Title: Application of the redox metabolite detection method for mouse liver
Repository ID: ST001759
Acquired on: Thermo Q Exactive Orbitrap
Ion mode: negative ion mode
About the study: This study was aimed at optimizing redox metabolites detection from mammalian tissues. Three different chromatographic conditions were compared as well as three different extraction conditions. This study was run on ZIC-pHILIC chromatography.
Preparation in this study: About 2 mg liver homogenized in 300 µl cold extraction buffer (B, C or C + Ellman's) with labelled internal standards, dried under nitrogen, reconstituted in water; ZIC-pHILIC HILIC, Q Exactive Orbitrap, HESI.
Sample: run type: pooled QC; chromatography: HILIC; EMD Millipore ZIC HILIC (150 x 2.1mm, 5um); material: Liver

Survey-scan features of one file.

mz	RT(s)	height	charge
399.902	722	1.8e4	-
213.982	725	9.1e4	-
96.977	725	7.2e4	-
197.971	725	3.4e4	-
123.009	725	2.6e4	-
168.984	725	2.6e4	-
120.972	725	2.6e4	-
197.913	725	2.1e4	-
144.976	725	1.9e4	-
213.150	725	1.5e4	-
325.933	727	8.1e4	-
197.973	727	5.5e4	-
138.986	727	2.9e4	-
117.056	727	2.6e4	-
142.051	727	2.3e4	-
163.113	727	2.2e4	-
167.989	727	2.1e4	-
167.038	727	1.8e4	-
98.490	727	1.8e4	-
287.923	727	1.8e4	-
372.067	727	1.7e4	-
317.952	727	1.7e4	-
194.952	727	1.5e4	-
107.991	729	6.9e4	-
124.994	729	5.4e4	-
253.944	729	4.5e4	-
135.986	729	3.3e4	-
136.994	729	2.9e4	-
154.087	729	2.9e4	-
108.992	729	2.6e4	-
162.093	729	2.2e4	-
154.985	729	2.2e4	-
150.938	729	1.7e4	-
418.963	729	1.7e4	-
293.937	731	5.5e4	-
365.926	731	4.5e4	-
107.999	731	3.8e4	-
604.071	731	2.2e4	-
462.897	731	2.0e4	-
465.873	731	1.9e4	-
230.530	731	1.8e4	-
288.917	732	6.7e4	-
359.909	732	3.6e4	-
277.959	732	2.0e4	-
198.003	733	2.9e4	-
277.145	733	2.4e4	-
164.955	733	2.4e4	-
275.935	733	2.3e4	-
83.014	733	2.1e4	-
336.899	733	2.1e4	-
227.165	733	1.7e4	-
223.076	733	1.7e4	-
197.155	733	1.5e4	-
381.900	733	1.5e4	-
93.019	736	3.5e4	-
168.013	736	2.2e4	-
462.067	736	1.9e4	-
352.895	736	1.9e4	-
239.202	736	1.9e4	-
94.030	736	1.7e4	-
235.905	738	2.8e4	-
116.072	738	2.0e4	-
179.056	738	1.8e4	-
187.061	738	1.8e4	-
180.958	740	9.1e4	-
166.023	740	2.4e4	-
123.045	740	1.9e4	-
164.940	740	1.6e4	-
292.892	742	2.1e4	-
257.981	742	1.9e4	-
134.961	742	1.6e4	-
242.221	744	2.6e4	-
159.103	744	1.7e4	-
112.040	746	2.4e4	-
149.061	746	1.8e4	-
156.954	746	1.7e4	-
125.061	749	2.5e4	-
164.940	749	2.4e4	-
86.025	749	2.2e4	-
150.938	749	2.0e4	-
167.108	749	1.6e4	-
258.892	749	1.6e4	-
134.973	751	3.3e4	-
169.098	751	1.9e4	-
192.103	751	1.8e4	-
269.212	751	1.7e4	-
153.056	751	1.5e4	-
394.851	753	4.7e4	-
295.885	753	3.9e4	-
297.883	753	2.6e4	-
312.902	753	2.3e4	-
108.046	753	2.3e4	-
260.929	753	2.0e4	-
168.949	753	1.9e4	-
123.020	753	1.7e4	-
229.959	755	7.3e4	-
96.977	755	6.4e4	-
155.947	755	2.2e4	-
264.908	755	1.7e4	-
225.150	755	1.5e4	-
